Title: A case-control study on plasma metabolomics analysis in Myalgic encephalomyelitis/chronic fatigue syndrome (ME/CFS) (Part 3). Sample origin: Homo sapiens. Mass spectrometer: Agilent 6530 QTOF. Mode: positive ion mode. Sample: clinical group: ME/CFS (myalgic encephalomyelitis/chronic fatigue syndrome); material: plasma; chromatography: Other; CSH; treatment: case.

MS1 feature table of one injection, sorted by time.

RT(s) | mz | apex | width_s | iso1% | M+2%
695 | 272.265 | 3.0e3 | 8 | - | -
695 | 778.595 | 2.9e3 | 26 | - | -
696 | 198.182 | 2.9e3 | 13 | - | -
696 | 932.861 | 5.6e3 | 8 | 76 | -
696 | 990.933 | 5.3e3 | 4 | 51 | 26
696 | 1002.938 | 3.4e3 | 6 | 80 | -
696 | 533.900 | 3.3e3 | 7 | - | -
696 | 951.915 | 3.0e3 | 6 | - | -
696 | 352.109 | 2.8e3 | 5 | - | -
697 | 907.849 | 8.2e3 | 7 | 53 | -
697 | 252.226 | 4.1e3 | 17 | - | -
697 | 560.948 | 2.3e3 | 42 | - | -
697 | 976.924 | 6.4e3 | 6 | 77 | 38
697 | 300.149 | 5.3e3 | 11 | - | -
697 | 990.939 | 3.3e3 | 7 | 81 | 41
698 | 456.451 | 3.7e3 | 5 | - | -
698 | 301.288 | 2.3e3 | 11 | - | -
698 | 243.214 | 2.3e3 | 3 | - | -
698 | 255.237 | 5.9e3 | 6 | - | -
698 | 456.457 | 4.1e3 | 5 | - | -
698 | 254.824 | 3.1e3 | 15 | - | -
698 | 136.066 | 3.0e3 | 7 | - | -
698 | 442.437 | 2.8e3 | 3 | - | -
698 | 922.872 | 2.7e3 | 14 | - | -
698 | 428.421 | 2.5e3 | 5 | - | -
698 | 548.931 | 2.3e3 | 7 | - | -
699 | 470.470 | 5.0e3 | 4 | - | -
699 | 196.864 | 3.2e3 | 18 | - | -
699 | 283.264 | 2.7e3 | 11 | - | -
699 | 457.457 | 2.7e3 | 3 | - | -
699 | 545.933 | 2.4e3 | 12 | - | -
699 | 255.234 | 7.4e3 | 5 | - | -
699 | 471.476 | 2.7e3 | 3 | - | -
699 | 269.247 | 2.7e3 | 8 | - | -
700 | 435.321 | 5.1e3 | 26 | 35 | -
700 | 390.284 | 3.3e3 | 23 | - | -
700 | 958.879 | 3.1e3 | 7 | 76 | -
700 | 323.194 | 2.3e3 | 16 | - | -
700 | 194.119 | 2.7e3 | 8 | - | -
700 | 579.293 | 2.5e3 | 3 | - | -
700 | 960.851 | 2.4e3 | 9 | 66 | -
700 | 494.405 | 2.4e3 | 3 | - | -
701 | 134.101 | 3.1e3 | 18 | - | -
701 | 300.286 | 4.8e3 | 29 | - | -
701 | 356.348 | 4.6e3 | 12 | - | -
701 | 414.265 | 2.7e3 | 3 | - | -
702 | 246.238 | 3.2e3 | 5 | - | -
702 | 247.241 | 2.4e3 | 5 | - | -
703 | 161.132 | 5.1e3 | 6 | - | -
703 | 203.178 | 4.2e3 | 3 | - | -
703 | 299.270 | 3.9e3 | 6 | - | -
703 | 272.260 | 2.8e3 | 18 | - | -
703 | 243.210 | 8.1e3 | 7 | 21 | -
703 | 386.376 | 7.5e3 | 6 | - | -
703 | 905.526 | 5.8e3 | 7 | 52 | 40
703 | 1494.269 | 5.8e3 | 5 | - | -
703 | 300.148 | 5.7e3 | 2 | - | -
703 | 709.675 | 5.6e3 | 6 | - | -
703 | 903.527 | 5.1e3 | 6 | - | -
703 | 188.054 | 4.4e3 | 8 | - | -
703 | 195.123 | 3.9e3 | 22 | - | -
703 | 217.195 | 3.1e3 | 6 | - | -
703 | 271.242 | 2.7e3 | 7 | - | -
704 | 663.453 | 7.5e3 | 10 | - | -
704 | 313.287 | 6.0e3 | 7 | - | -
704 | 387.377 | 3.3e3 | 5 | - | -
704 | 239.146 | 2.6e3 | 7 | - | -
704 | 353.254 | 2.4e3 | 8 | - | -
705 | 1495.275 | 5.7e3 | 5 | 92 | 59
705 | 228.104 | 5.7e3 | 31 | - | -
705 | 727.047 | 5.6e3 | 3 | - | -
705 | 175.148 | 4.1e3 | 6 | - | -
705 | 275.275 | 4.0e3 | 22 | - | -
705 | 261.146 | 3.4e3 | 6 | - | -
705 | 147.118 | 3.2e3 | 4 | - | -
705 | 273.256 | 3.1e3 | 6 | - | -
705 | 189.162 | 3.1e3 | 7 | - | -
705 | 286.261 | 2.7e3 | 2 | - | -
705 | 350.254 | 2.7e3 | 3 | - | -
705 | 748.033 | 2.3e3 | 4 | - | -
705 | 165.113 | 2.2e3 | 7 | - | -
705 | 737.695 | 9.3e3 | 6 | - | -
705 | 242.120 | 5.8e3 | 9 | - | -
705 | 285.258 | 5.7e3 | 7 | - | -
705 | 219.209 | 5.6e3 | 5 | - | -
705 | 1431.353 | 3.1e3 | 9 | - | -
705 | 167.032 | 2.7e3 | 6 | - | -
706 | 664.459 | 4.2e3 | 9 | - | -
706 | 383.330 | 3.1e3 | 6 | - | -
706 | 753.719 | 7.7e3 | 11 | - | -
706 | 194.114 | 3.1e3 | 5 | - | -
706 | 230.138 | 3.1e3 | 8 | - | -
706 | 178.124 | 2.9e3 | 8 | - | -
706 | 338.342 | 2.2e3 | 4 | - | -
707 | 352.248 | 8.4e3 | 15 | - | -
707 | 258.096 | 3.1e3 | 5 | - | -
707 | 506.414 | 2.6e3 | 5 | - | -
708 | 464.369 | 6.3e3 | 5 | - | -
708 | 302.142 | 4.1e3 | 2 | - | -
708 | 550.631 | 3.0e3 | 3 | - | -
708 | 920.861 | 2.9e3 | 8 | - | -
708 | 946.877 | 2.9e3 | 6 | 89 | -
708 | 881.825 | 2.2e3 | 6 | 50 | -
708 | 481.394 | 2.2e3 | 5 | - | -
708 | 1432.356 | 3.1e3 | 10 | 70 | -
708 | 254.238 | 2.5e3 | 5 | - | -
708 | 323.195 | 2.4e3 | 13 | - | -
709 | 923.877 | 2.5e3 | 5 | - | -
710 | 440.219 | 3.5e3 | 3 | - | -
710 | 338.094 | 2.6e3 | 3 | - | -
710 | 188.054 | 3.8e3 | 8 | - | -
710 | 230.141 | 2.3e3 | 3 | - | -
710 | 436.333 | 2.3e3 | 6 | - | -
711 | 165.113 | 2.2e3 | 7 | - | -
711 | 738.709 | 8.3e3 | 6 | 58 | 22
711 | 992.958 | 3.1e3 | 9 | 70 | 44
712 | 135.084 | 7.3e3 | 48 | - | -
712 | 453.227 | 5.2e3 | 14 | - | -
712 | 978.939 | 4.2e3 | 6 | 93 | -
712 | 992.948 | 3.7e3 | 8 | - | -
712 | 986.907 | 3.4e3 | 5 | 90 | -
712 | 1004.955 | 3.1e3 | 6 | 79 | -
712 | 269.247 | 2.8e3 | 5 | - | -
712 | 766.583 | 2.5e3 | 19 | - | -
712 | 339.328 | 2.2e3 | 4 | - | -
712 | 796.780 | 8.8e3 | 15 | 41 | 19
712 | 934.879 | 4.8e3 | 5 | 81 | -
712 | 961.876 | 4.6e3 | 5 | 46 | -
712 | 782.762 | 4.1e3 | 15 | 43 | -
712 | 199.175 | 3.2e3 | 7 | - | -
712 | 1044.973 | 2.9e3 | 10 | - | -
712 | 1030.965 | 2.8e3 | 6 | 79 | -
712 | 754.721 | 2.8e3 | 14 | - | -
712 | 910.868 | 2.6e3 | 5 | - | -
712 | 545.931 | 2.3e3 | 21 | - | -
712 | 709.683 | 2.3e3 | 3 | - | -
712 | 265.149 | 2.3e3 | 10 | - | -
713 | 960.870 | 4.5e3 | 6 | - | -
713 | 811.797 | 4.0e3 | 9 | - | -
713 | 450.350 | 2.3e3 | 6 | - | -
713 | 1018.968 | 2.2e3 | 11 | - | -
714 | 950.900 | 2.6e3 | 7 | - | -
714 | 767.573 | 2.1e3 | 11 | - | -
715 | 138.906 | 4.0e3 | 26 | - | -
715 | 397.381 | 3.2e3 | 4 | - | -
715 | 338.093 | 2.7e3 | 5 | - | -
716 | 242.225 | 4.7e3 | 11 | - | -
716 | 199.172 | 4.2e3 | 9 | - | -
716 | 520.886 | 3.9e3 | 7 | - | -
716 | 923.878 | 3.7e3 | 5 | - | -
716 | 200.073 | 2.4e3 | 16 | - | -
716 | 372.737 | 2.2e3 | 16 | - | -
716 | 494.410 | 2.7e3 | 12 | - | -
716 | 140.903 | 2.6e3 | 23 | - | -
717 | 836.822 | 7.6e3 | 4 | 54 | 24
717 | 822.804 | 6.6e3 | 5 | 60 | -
717 | 533.909 | 4.3e3 | 13 | - | -
717 | 948.890 | 4.1e3 | 4 | - | -
717 | 390.289 | 3.1e3 | 9 | - | -
717 | 729.651 | 2.3e3 | 3 | - | -
717 | 753.729 | 8.1e3 | 5 | - | -
717 | 754.720 | 3.1e3 | 5 | - | -
717 | 440.215 | 2.5e3 | 7 | - | -
717 | 230.140 | 2.4e3 | 6 | - | -
718 | 198.860 | 2.8e3 | 16 | - | -
718 | 748.040 | 2.6e3 | 4 | - | -
718 | 664.457 | 2.3e3 | 20 | - | -
718 | 765.577 | 6.1e3 | 107 | - | -
718 | 752.565 | 3.7e3 | 17 | - | -
718 | 188.056 | 3.1e3 | 11 | - | -
718 | 960.842 | 2.7e3 | 3 | - | -
718 | 160.087 | 2.4e3 | 14 | - | -
718 | 350.307 | 2.2e3 | 5 | - | -
719 | 924.008 | 3.2e3 | 22 | - | -
719 | 436.336 | 2.4e3 | 6 | - | -
719 | 1032.975 | 3.5e3 | 4 | 96 | -
719 | 344.231 | 2.5e3 | 9 | - | -
719 | 494.407 | 2.5e3 | 3 | - | -
719 | 414.275 | 2.5e3 | 4 | - | -
719 | 1058.990 | 2.5e3 | 5 | - | -
719 | 797.789 | 2.4e3 | 3 | - | -
720 | 936.894 | 6.4e3 | 5 | 62 | 29
720 | 988.923 | 5.3e3 | 3 | 67 | 36
720 | 236.165 | 4.2e3 | 13 | - | -
720 | 937.894 | 3.5e3 | 4 | 53 | -
720 | 1006.968 | 3.3e3 | 6 | 85 | -
720 | 450.355 | 2.2e3 | 4 | - | -
720 | 383.326 | 2.2e3 | 5 | - | -
720 | 962.907 | 6.5e3 | 5 | 80 | -
720 | 824.775 | 4.1e3 | 9 | - | -
720 | 256.820 | 3.8e3 | 23 | - | -
720 | 1047.000 | 2.9e3 | 5 | - | -
720 | 300.143 | 2.9e3 | 3 | - | -
720 | 368.422 | 2.6e3 | 5 | - | -
720 | 426.206 | 2.5e3 | 6 | - | -
721 | 315.230 | 2.6e3 | 5 | - | -
721 | 666.625 | 2.5e3 | 6 | - | -
721 | 960.837 | 2.8e3 | 6 | - | -
721 | 578.937 | 2.7e3 | 7 | - | -
722 | 242.120 | 3.6e3 | 15 | - | -
722 | 254.823 | 3.0e3 | 23 | - | -
722 | 1020.985 | 2.7e3 | 7 | 81 | -
722 | 560.954 | 2.3e3 | 4 | - | -
722 | 909.870 | 2.2e3 | 5 | - | -
722 | 481.395 | 2.2e3 | 5 | - | -
722 | 950.908 | 6.0e3 | 5 | 54 | -
722 | 228.105 | 5.5e3 | 2 | - | -
722 | 895.847 | 3.0e3 | 14 | 40 | -
722 | 976.926 | 2.9e3 | 4 | 64 | 72
722 | 1225.926 | 2.7e3 | 9 | - | -
722 | 465.370 | 2.3e3 | 3 | - | -
722 | 578.947 | 2.2e3 | 4 | - | -
722 | 560.944 | 2.2e3 | 12 | - | -
723 | 196.864 | 2.8e3 | 27 | - | -
723 | 961.841 | 3.5e3 | 4 | - | -
724 | 136.068 | 3.4e3 | 3 | - | -
724 | 199.174 | 3.2e3 | 9 | - | -
724 | 167.151 | 2.6e3 | 6 | - | -
724 | 1074.919 | 4.4e3 | 10 | - | -
724 | 1076.916 | 3.6e3 | 6 | 39 | -
724 | 607.974 | 3.4e3 | 32 | - | -
724 | 825.777 | 3.2e3 | 11 | - | -
724 | 1035.997 | 3.0e3 | 5 | - | -
724 | 1034.994 | 2.7e3 | 8 | - | -
724 | 159.029 | 2.5e3 | 45 | - | -
724 | 779.613 | 2.5e3 | 7 | - | -
725 | 370.351 | 4.5e3 | 13 | - | -
725 | 964.924 | 4.5e3 | 5 | 65 | -
725 | 990.938 | 3.5e3 | 3 | 86 | -
725 | 1032.868 | 2.9e3 | 7 | - | -
725 | 303.306 | 2.9e3 | 9 | - | -
726 | 1033.866 | 3.3e3 | 6 | - | -
726 | 275.275 | 3.0e3 | 19 | - | -
726 | 494.416 | 2.9e3 | 4 | - | -
726 | 195.122 | 2.5e3 | 7 | - | -
726 | 978.941 | 2.4e3 | 9 | 93 | -
726 | 752.715 | 2.3e3 | 10 | - | -
726 | 824.774 | 4.7e3 | 6 | - | -
726 | 350.307 | 2.4e3 | 3 | - | -
727 | 894.847 | 3.4e3 | 18 | - | -
727 | 300.147 | 4.5e3 | 12 | - | -
727 | 778.615 | 3.0e3 | 5 | - | -
727 | 1159.001 | 2.3e3 | 10 | - | -
728 | 852.800 | 8.1e3 | 15 | 52 | -
728 | 1277.096 | 2.5e3 | 6 | - | -
728 | 748.039 | 2.2e3 | 26 | - | -
729 | 992.950 | 2.3e3 | 13 | 51 | -
729 | 1074.911 | 7.2e3 | 7 | 79 | -
729 | 254.242 | 4.3e3 | 24 | - | -
729 | 393.287 | 3.3e3 | 30 | - | -
729 | 269.251 | 3.0e3 | 6 | - | -
729 | 353.249 | 2.5e3 | 25 | - | -
729 | 937.889 | 2.3e3 | 3 | - | -
730 | 390.283 | 3.9e3 | 46 | - | -
730 | 881.833 | 4.2e3 | 13 | - | -
730 | 1276.099 | 3.8e3 | 4 | - | -
730 | 138.125 | 3.0e3 | 5 | - | -
730 | 506.415 | 2.8e3 | 19 | - | -
730 | 666.624 | 2.7e3 | 7 | - | -
731 | 187.058 | 3.1e3 | 15 | - | -
731 | 450.354 | 2.2e3 | 8 | - | -
731 | 1020.994 | 2.1e3 | 2 | - | -
732 | 494.413 | 3.4e3 | 5 | - | -
732 | 338.232 | 2.8e3 | 51 | - | -
732 | 524.880 | 2.6e3 | 17 | - | -
732 | 195.222 | 2.2e3 | 6 | - | -
733 | 1163.078 | 3.8e3 | 4 | 78 | -
733 | 300.282 | 2.7e3 | 5 | - | -
733 | 258.100 | 2.6e3 | 19 | - | -
733 | 338.341 | 2.2e3 | 9 | - | -
734 | 560.952 | 2.8e3 | 4 | - | -
734 | 249.255 | 2.5e3 | 7 | - | -
734 | 236.164 | 2.2e3 | 4 | - | -
734 | 1391.178 | 3.5e3 | 13 | - | -
734 | 160.086 | 3.0e3 | 7 | - | -
734 | 560.946 | 2.7e3 | 11 | - | -
734 | 122.121 | 2.2e3 | 2 | - | -
735 | 533.903 | 4.5e3 | 43 | - | -
735 | 924.011 | 2.8e3 | 2 | - | -
735 | 779.604 | 2.3e3 | 10 | - | -
735 | 1192.104 | 2.2e3 | 4 | - | -
736 | 381.283 | 7.0e3 | 48 | - | -
736 | 453.232 | 2.4e3 | 11 | - | -
736 | 1278.097 | 2.2e3 | 13 | - | -
736 | 1113.065 | 5.8e3 | 2 | 77 | -
736 | 1025.958 | 3.9e3 | 2 | 53 | -
736 | 199.170 | 3.3e3 | 8 | - | -
737 | 578.938 | 2.5e3 | 16 | - | -
737 | 255.236 | 8.8e3 | 49 | - | -
737 | 1275.088 | 5.5e3 | 14 | 85 | 75
737 | 156.116 | 5.3e3 | 4 | - | -
737 | 1127.085 | 2.2e3 | 4 | - | -
738 | 153.137 | 4.7e3 | 4 | - | -
738 | 266.243 | 3.7e3 | 10 | - | -
738 | 544.924 | 2.8e3 | 20 | - | -
738 | 406.251 | 2.7e3 | 27 | - | -
738 | 126.105 | 2.2e3 | 4 | - | -
738 | 242.225 | 6.9e3 | 26 | - | -
738 | 199.174 | 3.6e3 | 13 | - | -
738 | 136.067 | 3.0e3 | 6 | - | -
738 | 1503.261 | 2.2e3 | 14 | 116 | -
738 | 852.805 | 2.1e3 | 3 | - | -
739 | 1096.012 | 3.5e3 | 2 | 88 | -
739 | 1347.129 | 2.8e3 | 16 | - | -
739 | 1086.029 | 2.8e3 | 2 | - | -
739 | 766.573 | 2.2e3 | 11 | - | -
739 | 383.326 | 2.2e3 | 4 | - | -
740 | 464.373 | 9.1e3 | 60 | - | -
740 | 536.911 | 2.4e3 | 37 | - | -
740 | 283.262 | 2.4e3 | 22 | - | -
741 | 566.943 | 4.4e3 | 23 | - | -
741 | 1348.132 | 3.8e3 | 16 | 71 | 43
741 | 167.152 | 3.1e3 | 18 | - | -
741 | 524.882 | 3.0e3 | 12 | - | -
741 | 275.278 | 3.0e3 | 6 | - | -
741 | 408.253 | 2.6e3 | 3 | - | -
741 | 1188.989 | 2.2e3 | 3 | - | -
741 | 1190.002 | 3.4e3 | 3 | - | -
742 | 238.211 | 8.5e3 | 36 | - | -
742 | 724.697 | 2.7e3 | 14 | - | -
742 | 247.020 | 2.5e3 | 5 | - | -
742 | 229.109 | 2.3e3 | 5 | - | -
742 | 1505.263 | 2.3e3 | 24 | - | -
743 | 242.121 | 2.7e3 | 9 | - | -
743 | 266.239 | 2.5e3 | 7 | - | -
743 | 195.122 | 2.8e3 | 11 | - | -
743 | 560.957 | 2.8e3 | 4 | - | -
743 | 323.197 | 2.7e3 | 21 | - | -
744 | 518.886 | 3.1e3 | 35 | - | -
744 | 302.145 | 2.7e3 | 5 | - | -
744 | 165.115 | 2.2e3 | 16 | - | -
744 | 1389.173 | 4.4e3 | 17 | 123 | 88
744 | 146.070 | 2.8e3 | 9 | - | -
744 | 459.347 | 2.4e3 | 5 | - | -
744 | 160.085 | 2.3e3 | 6 | - | -
745 | 252.227 | 5.7e3 | 48 | - | -
745 | 269.251 | 4.6e3 | 7 | - | -
745 | 393.284 | 3.5e3 | 5 | - | -
745 | 338.229 | 2.8e3 | 5 | - | -
746 | 695.145 | 5.0e3 | 186 | - | -
746 | 281.162 | 4.4e3 | 3 | - | -
746 | 300.150 | 4.3e3 | 14 | - | -
746 | 408.244 | 2.6e3 | 4 | - | -
747 | 303.304 | 2.9e3 | 9 | - | -
747 | 352.248 | 9.6e3 | 32 | - | -
747 | 254.242 | 4.8e3 | 29 | - | -
747 | 300.286 | 3.8e3 | 19 | - | -
747 | 229.106 | 3.2e3 | 4 | - | -
747 | 607.976 | 2.7e3 | 5 | - | -
747 | 198.862 | 2.6e3 | 13 | - | -
747 | 177.128 | 2.6e3 | 11 | - | -
747 | 545.927 | 2.3e3 | 3 | - | -
747 | 175.217 | 2.2e3 | 12 | - | -
747 | 329.247 | 2.1e3 | 5 | - | -
748 | 242.226 | 6.1e3 | 6 | - | -
748 | 198.183 | 2.5e3 | 4 | - | -
748 | 263.267 | 2.4e3 | 21 | - | -
749 | 508.863 | 2.5e3 | 16 | - | -
749 | 124.089 | 7.1e3 | 9 | - | -
749 | 242.121 | 3.0e3 | 2 | - | -
749 | 323.194 | 2.4e3 | 13 | - | -
750 | 435.324 | 4.1e3 | 4 | - | -
750 | 258.096 | 2.5e3 | 18 | - | -
750 | 254.820 | 2.4e3 | 4 | - | -
750 | 353.254 | 2.4e3 | 18 | - | -
750 | 413.268 | 4.2e3 | 26 | - | -
750 | 138.905 | 2.6e3 | 7 | - | -
750 | 1503.267 | 2.3e3 | 10 | - | -
750 | 272.262 | 2.2e3 | 3 | - | -
751 | 778.603 | 3.4e3 | 18 | - | -
751 | 315.232 | 2.4e3 | 8 | - | -
752 | 338.231 | 3.1e3 | 7 | - | -
752 | 136.069 | 2.8e3 | 4 | - | -
753 | 752.564 | 3.4e3 | 35 | - | -
753 | 924.012 | 2.6e3 | 17 | - | -
753 | 140.903 | 2.1e3 | 14 | - | -
753 | 281.166 | 4.3e3 | 11 | - | -
753 | 160.087 | 2.6e3 | 7 | - | -
754 | 368.270 | 6.5e3 | 29 | - | -
754 | 393.289 | 2.7e3 | 5 | - | -
754 | 258.100 | 2.4e3 | 5 | - | -
754 | 300.144 | 4.3e3 | 8 | - | -
754 | 408.246 | 2.5e3 | 3 | - | -
754 | 186.992 | 2.2e3 | 32 | - | -
755 | 265.143 | 2.3e3 | 8 | - | -
755 | 199.174 | 4.4e3 | 8 | - | -
755 | 302.145 | 3.2e3 | 7 | - | -
755 | 494.411 | 3.2e3 | 22 | - | -
755 | 766.580 | 2.3e3 | 12 | - | -
756 | 300.150 | 5.1e3 | 8 | - | -
756 | 269.249 | 3.4e3 | 11 | - | -
756 | 435.319 | 4.2e3 | 17 | - | -
756 | 159.029 | 2.6e3 | 15 | - | -
757 | 578.944 | 3.7e3 | 19 | - | -
757 | 419.314 | 2.8e3 | 7 | - | -
757 | 544.923 | 2.7e3 | 7 | - | -
757 | 146.073 | 2.6e3 | 4 | - | -
757 | 342.202 | 2.5e3 | 2 | - | -
757 | 263.079 | 2.3e3 | 3 | - | -
757 | 506.417 | 9.4e3 | 4 | - | -
